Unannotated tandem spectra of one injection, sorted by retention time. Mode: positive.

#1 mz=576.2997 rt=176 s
{"msms": [[148.057,15],[213.085,12],[213.123,13],[217.116,70],[244.125,12],[245.128,24],[261.124,15],[263.136,26],[266.124,35],[296.156,15],[311.172,23],[314.168,100],[315.171,39],[334.186,12],[350.201,14],[363.177,34],[405.717,16],[419.717,34],[420.223,13],[444.198,14],[465.211,14],[485.229,18],[509.240,14],[517.258,13],[556.318,15],[573.308,21],[574.301,14],[576.296,22]]}

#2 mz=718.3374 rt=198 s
{"msms": [[110.070,14],[116.070,24],[244.122,19],[246.113,13],[260.123,15],[314.169,14],[360.191,15],[374.117,17],[425.210,17],[454.188,15],[457.155,31],[457.230,13],[490.737,14],[505.241,17],[513.255,16],[524.686,13],[553.256,13],[568.197,13],[581.231,13],[586.198,27],[588.206,13],[604.258,15],[612.329,16],[661.307,20],[701.322,22],[716.343,18],[716.381,15],[718.338,100]]}

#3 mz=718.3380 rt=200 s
{"msms": [[102.055,19],[116.070,27],[229.155,27],[230.114,51],[244.130,47],[245.074,26],[245.109,31],[355.228,26],[440.142,23],[440.256,25],[457.149,35],[488.241,24],[490.256,34],[491.764,36],[508.264,21],[522.212,22],[586.196,26],[586.208,38],[594.297,20],[597.349,22],[653.400,24],[660.811,29],[661.824,23],[681.333,20],[696.622,20],[715.349,21],[716.343,26],[718.343,100]]}

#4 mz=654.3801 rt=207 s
{"msms": [[84.078,7],[141.102,8],[147.078,7],[169.131,11],[183.112,10],[183.147,18],[195.110,7],[197.131,9],[200.137,15],[201.144,7],[211.142,13],[219.152,9],[228.137,7],[229.120,11],[229.154,9],[244.126,29],[244.159,8],[245.113,20],[246.111,6],[308.195,20],[309.194,6],[312.191,9],[314.166,12],[325.182,10],[330.200,25],[427.254,100],[428.256,21],[429.260,8]]}

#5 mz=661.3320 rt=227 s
{"msms": [[120.081,9],[147.077,11],[213.117,12],[229.150,9],[230.108,9],[230.158,12],[231.116,9],[244.130,43],[245.130,13],[269.099,9],[308.204,11],[341.180,100],[342.186,39],[343.177,11],[344.177,20],[360.196,14],[376.222,12],[380.176,11],[391.243,9],[397.161,11],[415.197,10],[428.210,15],[440.257,10],[472.739,9],[489.281,10],[516.291,9],[534.276,8],[659.340,56]]}

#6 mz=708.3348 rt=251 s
{"msms": [[102.064,14],[121.075,12],[213.126,21],[215.113,15],[215.136,13],[227.104,18],[229.154,56],[230.114,12],[230.158,13],[231.161,12],[244.125,19],[309.140,12],[329.182,19],[330.127,37],[427.182,13],[439.247,13],[440.244,100],[456.220,13],[461.500,13],[469.206,13],[484.208,15],[505.771,13],[505.811,13],[570.769,13],[610.235,14],[610.348,14],[619.228,13],[649.349,16]]}

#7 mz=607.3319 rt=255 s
{"msms": [[136.071,16],[152.084,6],[167.091,6],[184.152,6],[185.162,16],[185.184,8],[213.083,9],[213.161,10],[217.086,6],[217.132,11],[229.153,14],[230.112,100],[231.117,8],[337.220,14],[338.224,7],[365.218,8],[365.701,7],[382.240,7],[385.239,12],[396.227,7],[399.239,7],[463.350,7],[473.267,8],[484.289,9],[528.275,7],[577.355,6],[594.319,15],[595.325,9]]}

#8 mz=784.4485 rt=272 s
{"msms": [[184.112,8],[213.117,17],[227.104,15],[229.156,8],[230.114,21],[332.694,8],[333.899,9],[344.181,100],[345.186,31],[361.196,8],[409.215,10],[424.348,8],[427.236,9],[456.084,8],[467.791,8],[472.239,9],[472.295,11],[508.273,12],[523.358,9],[525.303,20],[526.313,8],[583.318,11],[606.362,23],[624.372,72],[625.376,36],[626.382,12],[630.374,8],[777.422,9]]}

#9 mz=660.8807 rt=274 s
{"msms": [[120.084,15],[169.135,15],[183.147,14],[195.109,14],[197.123,43],[199.106,42],[199.178,14],[204.844,17],[227.102,26],[229.153,32],[244.127,15],[245.114,26],[247.118,18],[295.139,16],[295.173,19],[296.198,30],[338.191,30],[341.177,16],[344.180,100],[345.140,14],[345.187,18],[368.721,15],[396.266,30],[507.986,16],[528.016,18],[539.308,16],[568.300,14],[583.323,50]]}

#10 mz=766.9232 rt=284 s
{"msms": [[183.158,14],[199.109,14],[296.194,19],[344.179,100],[344.225,14],[345.182,64],[351.242,15],[356.192,14],[368.712,14],[379.114,16],[382.211,21],[409.204,41],[455.258,24],[456.261,15],[467.516,15],[467.778,17],[472.234,21],[480.289,22],[508.272,50],[509.278,31],[517.290,16],[535.796,14],[583.323,51],[584.321,34],[587.836,14],[607.343,62],[608.347,28],[657.862,14]]}

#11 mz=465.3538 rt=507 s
{"msms": [[80.946,6],[95.090,10],[128.104,7],[145.010,7],[145.046,6],[172.030,5],[175.034,4],[184.888,7],[199.092,6],[210.055,4],[214.248,4],[239.077,6],[257.196,6],[289.331,4],[297.236,5],[311.301,6],[320.981,5],[351.205,6],[351.235,6],[353.233,9],[354.233,5],[368.352,15],[394.348,5],[412.369,5],[419.150,6],[442.771,5],[463.377,6],[465.352,100]]}

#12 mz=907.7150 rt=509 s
{"msms": [[94.127,6],[162.072,7],[179.038,7],[200.134,5],[244.844,6],[317.058,6],[347.241,5],[353.264,7],[380.047,5],[384.322,5],[385.335,6],[398.000,6],[426.857,6],[446.178,5],[463.338,6],[465.352,100],[466.357,29],[467.364,14],[539.973,6],[567.917,6],[737.571,5],[739.457,7],[811.481,7],[849.380,5],[871.592,7],[904.639,7],[905.497,5],[905.653,6]]}

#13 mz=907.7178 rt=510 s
{"msms": [[111.002,12],[162.072,12],[173.030,11],[175.131,11],[203.055,11],[207.006,12],[242.281,11],[243.291,10],[313.281,11],[341.306,12],[407.872,14],[411.320,10],[417.780,11],[429.004,12],[440.982,16],[452.342,10],[453.061,14],[465.355,100],[466.317,12],[466.353,33],[466.407,11],[467.343,10],[467.380,11],[520.269,13],[603.540,12],[614.002,10],[822.556,12],[903.566,21]]}

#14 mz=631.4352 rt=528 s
{"msms": [[71.932,11],[90.973,9],[115.082,11],[148.028,10],[167.101,8],[202.102,9],[237.089,8],[244.853,10],[255.150,12],[281.043,11],[284.271,8],[301.087,8],[301.143,10],[305.234,9],[331.209,8],[346.164,8],[352.133,9],[377.277,13],[387.268,10],[424.831,8],[448.651,8],[492.360,8],[494.479,9],[545.461,8],[564.796,14],[572.290,9],[603.859,9],[631.440,100]]}

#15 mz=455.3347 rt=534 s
{"msms": [[98.983,4],[101.064,3],[135.968,8],[141.049,5],[184.884,5],[190.942,5],[191.791,8],[199.081,5],[226.898,4],[241.107,6],[242.284,9],[255.020,7],[275.270,6],[283.256,6],[288.983,5],[289.987,7],[300.973,6],[301.211,7],[302.213,9],[325.212,6],[328.360,5],[340.245,5],[341.306,5],[394.904,6],[408.418,6],[449.742,4],[453.658,4],[455.333,100]]}

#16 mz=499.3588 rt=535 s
{"msms": [[202.102,8],[213.054,4],[262.863,5],[277.137,5],[283.765,8],[301.208,7],[331.143,4],[333.357,7],[371.940,8],[375.022,5],[379.164,8],[386.906,5],[423.214,4],[437.790,6],[442.206,4],[445.209,6],[454.862,6],[457.311,6],[458.358,7],[459.188,6],[461.321,8],[463.360,8],[479.776,4],[481.328,4],[497.253,6],[497.334,7],[497.751,5],[499.359,100]]}

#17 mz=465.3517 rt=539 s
{"msms": [[122.977,11],[129.128,12],[163.907,10],[165.110,11],[176.066,11],[182.894,11],[184.892,6],[261.154,10],[266.064,11],[271.854,11],[298.928,7],[301.118,7],[311.286,9],[315.163,7],[317.118,6],[322.197,7],[332.189,9],[335.218,8],[339.274,11],[353.226,8],[363.337,10],[367.308,9],[394.746,8],[403.827,7],[447.346,10],[448.343,8],[463.359,11],[465.354,100]]}

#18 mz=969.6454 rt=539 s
{"msms": [[112.052,13],[132.099,10],[135.119,16],[266.249,9],[290.994,9],[309.227,11],[339.286,11],[342.303,19],[401.656,9],[421.853,9],[437.228,10],[463.248,11],[535.230,10],[588.457,11],[605.567,9],[605.892,10],[608.576,9],[685.447,16],[686.391,12],[693.435,9],[754.561,10],[792.056,12],[805.495,11],[826.403,10],[960.968,10],[963.749,10],[967.621,11],[969.651,100]]}

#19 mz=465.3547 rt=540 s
{"msms": [[58.071,6],[109.100,8],[133.086,8],[170.046,8],[170.978,8],[174.931,9],[176.064,7],[184.892,8],[198.963,6],[218.811,6],[261.785,6],[262.831,8],[265.928,7],[281.997,7],[301.219,8],[314.751,6],[347.152,6],[353.235,10],[354.243,8],[355.245,7],[368.342,6],[415.228,7],[421.355,5],[463.214,6],[463.244,7],[463.363,8],[463.724,6],[465.354,100]]}

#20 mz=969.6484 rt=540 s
{"msms": [[145.046,13],[157.122,10],[221.025,9],[261.036,10],[294.914,10],[300.002,10],[326.116,10],[328.364,15],[339.282,12],[340.301,8],[341.300,52],[342.311,11],[349.073,10],[401.239,9],[442.006,11],[545.039,9],[583.256,9],[587.556,10],[605.594,10],[608.562,12],[631.126,8],[685.382,9],[686.434,16],[687.442,9],[805.587,12],[855.406,8],[967.463,9],[969.648,100]]}

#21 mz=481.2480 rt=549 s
{"msms": [[44.953,7],[80.946,8],[99.088,6],[107.079,7],[109.069,11],[134.999,8],[151.059,7],[155.083,8],[184.887,6],[223.120,8],[251.124,6],[253.049,8],[275.079,6],[276.079,6],[283.240,9],[291.082,5],[293.097,6],[317.203,6],[358.131,8],[380.186,7],[404.231,8],[420.063,6],[423.693,6],[425.183,10],[426.176,6],[478.454,7],[479.332,6],[481.247,100]]}

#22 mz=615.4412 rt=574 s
{"msms": [[133.097,4],[144.071,5],[177.073,5],[187.110,4],[209.131,5],[229.185,4],[233.208,4],[242.287,5],[274.268,5],[295.231,4],[297.898,6],[313.300,5],[331.168,4],[359.286,4],[385.328,5],[468.500,4],[490.283,5],[518.448,4],[544.992,5],[554.444,4],[558.205,5],[575.108,4],[586.125,4],[599.420,4],[611.896,5],[612.466,5],[613.409,4],[615.441,100]]}

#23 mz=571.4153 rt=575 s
{"msms": [[101.058,7],[130.914,6],[133.095,5],[146.094,6],[179.179,5],[196.860,5],[224.062,5],[234.129,6],[242.851,5],[271.019,5],[283.254,5],[285.297,5],[287.147,6],[311.294,7],[312.300,5],[313.190,6],[324.800,5],[363.258,6],[388.088,5],[418.373,6],[430.359,7],[437.195,5],[453.679,5],[457.269,5],[491.103,5],[568.573,9],[569.570,5],[571.416,100]]}

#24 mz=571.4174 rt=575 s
{"msms": [[82.943,4],[90.981,5],[97.050,5],[131.068,4],[133.083,10],[139.131,5],[183.114,4],[211.232,5],[229.076,4],[266.248,4],[284.296,8],[285.239,4],[285.263,5],[287.143,7],[296.259,4],[302.796,4],[311.290,6],[312.295,5],[312.324,6],[313.308,4],[324.283,4],[372.235,4],[403.199,4],[430.990,4],[551.526,4],[569.391,6],[569.559,7],[571.417,100]]}

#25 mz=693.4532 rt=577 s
{"msms": [[87.044,9],[95.968,12],[97.113,10],[99.119,10],[109.101,10],[110.105,9],[122.101,10],[137.134,9],[164.009,12],[168.928,9],[233.178,9],[255.083,9],[265.249,10],[313.276,9],[340.293,11],[437.177,9],[437.214,9],[483.361,10],[497.268,9],[505.346,17],[506.346,11],[533.496,13],[549.489,12],[551.325,16],[551.503,11],[653.453,28],[691.452,17],[693.456,100]]}

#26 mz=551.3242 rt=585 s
{"msms": [[87.096,5],[133.088,6],[184.889,5],[187.091,5],[204.918,5],[217.176,4],[223.013,6],[223.943,5],[225.149,5],[261.174,5],[264.203,5],[283.263,7],[298.327,7],[313.267,4],[367.129,5],[385.293,5],[431.264,5],[447.300,10],[464.756,5],[495.381,5],[507.294,5],[511.402,6],[528.198,5],[541.522,5],[548.483,5],[549.256,5],[549.357,7],[551.324,100]]}

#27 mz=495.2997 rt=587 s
{"msms": [[86.099,10],[95.101,10],[101.070,8],[113.094,11],[162.908,12],[163.066,11],[174.099,11],[184.876,12],[203.064,12],[207.212,10],[231.103,11],[245.205,8],[286.188,15],[289.791,10],[291.123,8],[306.127,12],[323.172,9],[330.811,11],[343.797,11],[353.694,9],[405.179,13],[406.781,9],[441.805,9],[442.219,10],[445.393,11],[446.236,9],[455.299,9],[495.296,100]]}

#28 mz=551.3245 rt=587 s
{"msms": [[98.105,9],[109.098,14],[110.101,9],[133.091,15],[157.087,8],[158.962,9],[160.059,10],[181.092,8],[205.072,9],[214.108,14],[227.015,13],[239.098,11],[245.112,9],[247.067,10],[249.306,10],[272.169,7],[296.295,13],[298.346,14],[299.303,13],[301.139,9],[371.239,11],[381.176,10],[413.355,12],[513.350,9],[525.438,10],[533.328,9],[549.378,11],[551.325,100]]}

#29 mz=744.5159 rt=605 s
{"msms": [[50.055,17],[95.049,15],[117.092,14],[125.000,19],[132.098,14],[163.106,15],[181.090,16],[185.986,22],[188.118,15],[194.200,15],[195.000,25],[207.995,14],[239.129,16],[280.343,14],[309.301,13],[322.280,21],[325.271,100],[326.273,31],[339.291,14],[363.183,15],[458.810,14],[469.086,17],[533.480,23],[545.355,13],[603.534,28],[605.554,14],[730.458,14],[741.492,16]]}

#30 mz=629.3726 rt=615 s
{"msms": [[123.043,16],[154.084,12],[158.957,13],[190.898,11],[215.965,11],[236.948,14],[253.138,11],[266.995,16],[309.189,13],[309.822,11],[327.356,14],[329.868,17],[339.285,11],[349.244,11],[357.206,12],[359.204,12],[359.404,14],[397.290,13],[408.768,15],[434.817,13],[461.141,11],[501.194,14],[527.468,14],[546.948,12],[557.445,11],[611.533,14],[626.315,19],[629.375,100]]}

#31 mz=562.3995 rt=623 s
{"msms": [[185.899,13],[214.841,11],[233.175,12],[251.044,21],[252.259,12],[281.294,25],[282.277,100],[299.298,18],[307.110,31],[308.109,21],[309.320,28],[310.307,61],[327.333,12],[363.168,82],[364.173,19],[364.311,12],[419.230,52],[420.243,23],[475.295,13],[476.301,13],[477.313,12],[515.324,12],[537.845,12],[559.409,18],[559.448,12],[559.518,68],[560.385,22],[560.517,79]]}

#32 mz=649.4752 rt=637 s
{"msms": [[175.028,12],[191.904,6],[197.080,7],[271.245,7],[282.278,7],[283.169,7],[304.949,7],[307.684,7],[350.066,7],[410.772,8],[419.236,6],[421.266,15],[422.268,7],[452.956,7],[466.235,7],[467.043,7],[482.379,7],[524.471,7],[544.426,10],[562.450,13],[590.953,7],[610.343,6],[631.464,11],[646.451,7],[647.427,13],[647.523,8],[647.916,9],[649.479,100]]}

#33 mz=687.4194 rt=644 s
{"msms": [[90.982,17],[91.063,20],[133.084,13],[145.066,16],[196.005,16],[207.834,13],[212.089,15],[261.216,13],[303.819,14],[311.256,15],[325.266,13],[335.023,14],[339.292,15],[350.250,13],[445.390,16],[467.302,16],[476.318,14],[549.479,12],[596.860,12],[615.394,14],[617.508,17],[617.591,13],[619.524,13],[626.381,13],[645.460,17],[646.486,15],[685.440,90],[687.421,100]]}

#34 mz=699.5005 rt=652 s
{"msms": [[81.069,13],[87.046,18],[119.093,12],[121.100,22],[126.100,12],[137.141,13],[149.009,14],[190.895,13],[204.130,13],[245.145,15],[251.237,24],[265.250,22],[293.294,13],[300.315,17],[325.271,100],[376.258,14],[387.176,14],[537.592,14],[551.490,18],[553.419,15],[554.374,13],[561.540,12],[563.460,17],[577.501,18],[653.451,16],[654.447,14],[657.461,22],[696.490,20]]}

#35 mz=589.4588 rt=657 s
{"msms": [[126.044,8],[148.934,7],[154.084,7],[175.131,7],[181.084,7],[193.118,6],[203.015,8],[219.067,9],[242.851,6],[255.191,6],[260.827,12],[314.863,8],[324.903,7],[327.336,8],[345.205,7],[348.115,6],[389.241,6],[392.974,7],[402.976,6],[420.384,7],[457.885,8],[458.319,9],[481.353,7],[506.450,6],[565.882,7],[569.481,7],[587.544,100],[587.692,8]]}

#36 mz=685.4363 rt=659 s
{"msms": [[99.080,23],[128.068,20],[197.122,25],[207.204,20],[219.214,21],[229.137,23],[242.185,20],[313.186,21],[316.180,22],[326.285,22],[339.282,18],[350.248,19],[394.229,26],[413.229,22],[428.239,21],[457.481,20],[553.398,41],[563.452,22],[601.516,21],[617.498,20],[619.531,32],[623.467,31],[655.458,96],[656.455,49],[657.474,19],[683.420,84],[683.485,20],[685.440,100]]}

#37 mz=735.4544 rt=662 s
{"msms": [[97.076,11],[135.114,12],[157.123,10],[176.059,9],[177.084,11],[255.160,13],[262.764,11],[270.987,13],[274.075,11],[304.974,10],[368.338,11],[386.074,11],[477.355,10],[480.239,11],[499.359,13],[503.321,11],[513.239,10],[539.517,10],[617.507,10],[636.732,12],[647.414,22],[648.420,13],[668.321,9],[673.455,13],[702.465,11],[733.467,13],[733.530,10],[735.458,100]]}

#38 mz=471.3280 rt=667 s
{"msms": [[123.119,18],[133.088,16],[134.016,14],[135.001,11],[135.123,17],[171.045,11],[175.033,13],[176.062,18],[177.011,12],[215.813,11],[215.997,16],[253.874,15],[259.108,23],[279.242,12],[292.154,11],[299.175,12],[300.228,16],[332.109,17],[354.809,10],[368.348,14],[386.987,8],[423.356,14],[427.267,13],[428.312,12],[430.359,15],[469.304,13],[469.384,16],[471.325,100]]}

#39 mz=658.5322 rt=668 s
{"msms": [[50.039,31],[90.975,23],[134.094,27],[145.072,23],[163.080,29],[164.003,25],[190.897,23],[237.219,66],[266.240,23],[294.241,100],[294.277,24],[312.248,34],[330.250,39],[342.665,22],[369.288,23],[381.268,35],[396.335,29],[399.283,31],[421.258,61],[481.789,24],[495.435,35],[576.452,24],[585.749,26],[589.476,40],[591.495,24],[615.393,27],[623.489,26],[655.522,23]]}

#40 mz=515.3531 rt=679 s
{"msms": [[102.086,11],[107.965,14],[135.004,14],[135.165,18],[148.028,11],[162.990,13],[176.062,23],[184.879,12],[212.259,11],[217.077,12],[226.946,16],[228.229,14],[256.262,23],[257.293,12],[264.769,16],[264.911,15],[275.270,14],[283.260,52],[305.307,15],[329.132,12],[337.815,12],[346.034,13],[376.980,13],[433.181,11],[453.053,14],[512.509,28],[513.416,16],[515.357,100]]}

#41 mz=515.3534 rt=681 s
{"msms": [[101.058,11],[109.098,14],[131.957,10],[134.023,15],[134.998,12],[136.056,13],[175.033,11],[176.066,25],[177.046,12],[181.119,11],[184.887,13],[196.854,11],[246.027,14],[247.010,15],[251.070,13],[256.257,34],[258.274,11],[274.265,16],[283.263,42],[284.265,13],[292.266,13],[318.808,14],[337.087,11],[387.179,14],[411.234,11],[427.411,11],[469.317,11],[515.352,100]]}

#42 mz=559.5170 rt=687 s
{"msms": [[90.979,7],[135.002,8],[139.046,6],[176.061,11],[195.202,7],[226.945,6],[242.078,6],[259.129,6],[269.259,7],[280.258,7],[286.987,6],[294.284,7],[295.282,10],[314.325,6],[319.041,6],[356.876,6],[476.691,6],[486.270,6],[505.303,6],[507.343,7],[513.298,7],[515.309,8],[515.363,6],[519.355,6],[557.432,8],[557.491,12],[557.939,6],[559.517,100]]}

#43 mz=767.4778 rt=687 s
{"msms": [[98.894,11],[117.101,14],[160.037,12],[188.819,12],[209.003,11],[290.937,16],[295.222,13],[342.046,11],[343.113,13],[349.197,11],[457.249,11],[491.386,13],[495.055,11],[529.869,15],[617.507,12],[636.432,12],[669.479,37],[670.473,20],[686.441,11],[694.606,11],[698.472,14],[699.488,100],[700.493,77],[701.499,15],[719.795,12],[721.465,15],[764.488,13],[765.624,12]]}

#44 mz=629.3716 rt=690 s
{"msms": [[135.001,10],[176.064,12],[189.035,10],[222.977,10],[261.168,10],[265.199,8],[299.121,8],[319.040,8],[348.035,9],[356.065,13],[425.853,10],[433.323,8],[437.255,7],[439.231,10],[460.916,8],[485.314,8],[496.843,8],[552.336,9],[553.341,11],[563.465,10],[563.545,8],[607.568,10],[610.443,8],[626.490,10],[627.361,8],[627.496,14],[627.531,8],[629.372,100]]}

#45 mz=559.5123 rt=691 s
{"msms": [[134.018,10],[135.003,11],[158.964,11],[168.205,9],[175.033,11],[176.061,11],[184.881,10],[184.978,9],[200.961,11],[210.043,9],[216.928,9],[226.954,9],[242.860,9],[244.837,11],[254.267,12],[259.169,10],[265.172,10],[270.273,9],[284.297,17],[286.033,10],[300.290,11],[311.299,12],[368.043,9],[376.952,11],[520.350,9],[557.436,10],[557.479,13],[559.513,100]]}

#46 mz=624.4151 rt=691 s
{"msms": [[90.977,14],[135.005,21],[158.966,14],[176.064,22],[184.891,14],[208.103,14],[270.979,13],[277.315,12],[287.194,13],[312.036,15],[313.259,12],[370.993,16],[383.143,17],[398.149,13],[439.198,14],[454.861,16],[495.264,100],[496.265,33],[497.270,21],[532.992,14],[551.322,47],[552.321,22],[553.348,12],[602.558,17],[607.387,22],[608.390,20],[622.364,15],[622.607,14]]}

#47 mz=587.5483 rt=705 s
{"msms": [[116.073,17],[120.004,9],[133.002,10],[226.954,15],[252.867,11],[284.286,12],[286.994,11],[294.283,11],[336.936,10],[337.845,11],[338.028,11],[351.016,10],[378.024,11],[382.855,10],[418.250,36],[418.298,10],[420.243,11],[434.396,12],[474.315,57],[475.316,51],[530.380,43],[530.429,12],[531.376,23],[547.034,13],[584.358,10],[585.295,15],[585.519,11],[587.549,100]]}

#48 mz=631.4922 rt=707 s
{"msms": [[162.049,15],[177.051,9],[190.972,10],[200.953,9],[226.946,20],[226.965,11],[279.086,10],[328.108,12],[352.853,9],[355.337,9],[362.925,10],[418.249,22],[421.983,9],[457.851,10],[474.311,100],[475.313,19],[475.392,10],[498.159,9],[530.373,48],[530.474,10],[531.379,20],[532.379,17],[585.533,12],[586.440,52],[587.443,31],[588.442,15],[629.403,9],[629.541,12]]}

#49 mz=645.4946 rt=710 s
{"msms": [[135.001,9],[144.076,8],[170.960,8],[176.060,14],[218.920,10],[221.140,7],[226.950,8],[242.281,7],[252.872,8],[261.139,7],[270.967,7],[300.960,6],[311.939,7],[315.114,8],[337.961,7],[353.821,7],[395.909,8],[440.160,7],[458.086,8],[496.444,7],[537.472,8],[590.505,11],[593.435,7],[596.436,7],[608.418,100],[643.379,7],[643.412,15],[643.614,7]]}

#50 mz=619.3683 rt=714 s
{"msms": [[90.974,15],[135.001,24],[136.003,13],[162.050,18],[168.963,15],[175.129,17],[176.066,18],[195.124,21],[210.046,14],[254.818,15],[313.202,17],[318.988,15],[342.723,18],[349.042,16],[356.064,14],[381.764,16],[399.236,17],[409.461,15],[427.254,15],[515.585,14],[526.913,18],[559.547,14],[574.363,15],[616.573,21],[617.388,14],[617.423,18],[617.528,14],[619.368,100]]}

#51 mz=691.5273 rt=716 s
{"msms": [[131.031,9],[132.986,8],[135.002,18],[158.975,8],[160.926,9],[162.048,8],[210.959,9],[242.286,9],[243.944,8],[257.268,11],[274.906,8],[326.269,8],[332.677,8],[400.883,9],[400.998,9],[431.786,11],[435.286,9],[436.306,8],[495.871,10],[523.602,8],[569.334,9],[605.498,9],[608.840,9],[647.471,13],[671.457,9],[675.512,10],[689.449,33],[691.528,100]]}

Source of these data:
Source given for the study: Homo sapiens
Instrument: maXis
Preparation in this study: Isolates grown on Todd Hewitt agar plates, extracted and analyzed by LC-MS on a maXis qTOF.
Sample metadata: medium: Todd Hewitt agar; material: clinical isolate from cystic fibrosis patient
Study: CF Strains Todd Hewitt Agar
